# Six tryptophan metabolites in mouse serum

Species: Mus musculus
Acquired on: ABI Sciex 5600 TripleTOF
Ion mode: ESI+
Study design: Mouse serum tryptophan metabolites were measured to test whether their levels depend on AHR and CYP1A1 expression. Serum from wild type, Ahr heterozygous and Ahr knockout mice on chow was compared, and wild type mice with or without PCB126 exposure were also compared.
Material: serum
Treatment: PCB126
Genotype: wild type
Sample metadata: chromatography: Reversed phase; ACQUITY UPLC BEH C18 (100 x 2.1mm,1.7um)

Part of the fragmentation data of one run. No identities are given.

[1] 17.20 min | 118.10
55.9347 2
56.9388 2
58.0644 100
59.0711 26
59.9313 26
61.9273 13
71.9259 6
72.9358 27
76.9342 18

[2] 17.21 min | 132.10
55.9310 8
61.9270 2
62.9285 100
73.9377 2
90.9012 24
103.9555 23
117.0565 5

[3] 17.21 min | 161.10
50.0148 43
57.9358 69
65.0336 24
67.0530 37
84.9599 14
91.0529 86
105.0712 31
117.0657 33
133.0659 78
133.0996 35
145.0775 36
146.0778 100

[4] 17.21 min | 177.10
59.9317 24
65.0378 6
67.0518 12
77.0368 18
91.0474 29
94.8980 100
94.9061 15
101.0640 5
135.9280 92
149.0213 37
177.0962 34

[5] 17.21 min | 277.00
57.0705 20
231.1358 100

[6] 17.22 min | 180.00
77.0391 100
80.0531 68

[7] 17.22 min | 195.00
65.0374 17
65.0430 11
77.0362 49
93.0338 11
93.0385 11
95.0482 100
121.0266 90
149.0559 38
153.0970 3
163.0634 25
166.0783 7
167.0744 88
177.0948 7
177.1277 4

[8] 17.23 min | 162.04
70.0639 21
72.0464 3
73.0277 100
88.0722 4
89.0392 7
99.9667 14
116.0697 37
119.0873 4
131.0727 2
146.0850 2
146.0966 9
147.1044 9
150.0344 5

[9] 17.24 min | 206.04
57.0328 13
116.0562 18
118.0744 73
128.0571 19
142.0688 100

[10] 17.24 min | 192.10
59.9276 37
105.0699 99
106.9753 100

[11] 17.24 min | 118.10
55.9311 8
58.0639 100
59.0724 28
59.9306 12
61.9280 19
71.9332 16
72.9373 16
76.9308 11

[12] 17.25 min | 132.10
62.9281 100
72.9375 9
90.9017 48
90.9385 3
92.0531 13
103.9587 34
103.9696 10
104.0538 7
116.0577 4

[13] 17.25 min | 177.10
53.0386 3
57.9349 18
59.9291 21
65.0336 30
77.0414 9
79.0543 28
91.0483 8
94.8958 100
95.0834 12
105.0677 12
107.0877 49
117.0620 13
121.0986 13
121.1038 9
128.0618 4
128.9675 14
131.0873 32
135.9274 91
149.0193 86

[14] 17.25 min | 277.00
105.0706 90
129.8828 100
217.8546 43
221.1021 44

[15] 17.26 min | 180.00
80.0577 100

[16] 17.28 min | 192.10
59.9264 35
119.9577 100

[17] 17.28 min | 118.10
58.0638 100
59.0684 9
59.0739 10
59.9320 10
72.9369 19
76.9338 8
89.9378 10
116.0526 16

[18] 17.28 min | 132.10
52.9496 4
62.9270 100
63.9291 2
73.9378 7
84.9360 11
90.9016 38
90.9345 22
91.0512 17
103.9538 27

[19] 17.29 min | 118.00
58.0652 100
59.0713 32
59.9296 8
71.9260 2
72.9347 15
76.9307 30

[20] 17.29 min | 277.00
55.0531 65
57.0668 17
227.1724 66
231.1048 100

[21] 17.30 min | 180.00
108.0774 100

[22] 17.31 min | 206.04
73.0277 16
79.0566 100
91.0534 89
92.0562 18
116.0559 61
123.0826 21
128.0629 95
146.1002 23
149.0201 23
160.1090 71
188.1154 77

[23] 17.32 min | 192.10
67.0546 38
105.0650 36
128.0555 59
133.0539 100

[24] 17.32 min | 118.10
55.9309 10
58.0653 100
59.0692 21
59.0752 11
59.9299 21
61.9270 10
71.9282 7
72.9367 12
76.9321 43
89.9376 5

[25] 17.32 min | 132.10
55.9357 11
62.9276 100
63.9278 2
90.8994 20
90.9107 5
103.9456 7
103.9564 28

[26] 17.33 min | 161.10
63.0253 5
67.0557 16
77.0396 38
78.0501 12
79.0542 26
91.0520 100
103.0509 25
105.0673 46
115.0514 30
117.0705 25
119.0870 62
128.0568 22
133.0674 15
133.0962 47
145.0664 12
145.0715 20
146.0834 6
161.1009 64

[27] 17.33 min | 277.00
173.0513 100

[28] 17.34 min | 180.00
51.9365 100
53.9473 51

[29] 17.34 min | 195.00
65.0369 12
69.0644 5
77.0374 62
79.0534 14
81.0634 8
81.0691 8
89.0576 6
93.0312 3
93.0679 33
95.0471 78
107.0466 13
121.0300 89
123.0763 3
133.1011 7
149.0585 19
149.0715 34
163.0714 4
165.0623 18
167.0700 100
177.0956 25
177.1247 8
179.0867 4

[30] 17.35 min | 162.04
58.9448 12
68.0477 4
70.0677 7
73.0271 100
88.0712 2
91.0547 15
116.0693 72
131.0740 9
133.1002 9
146.1000 9
147.1058 6
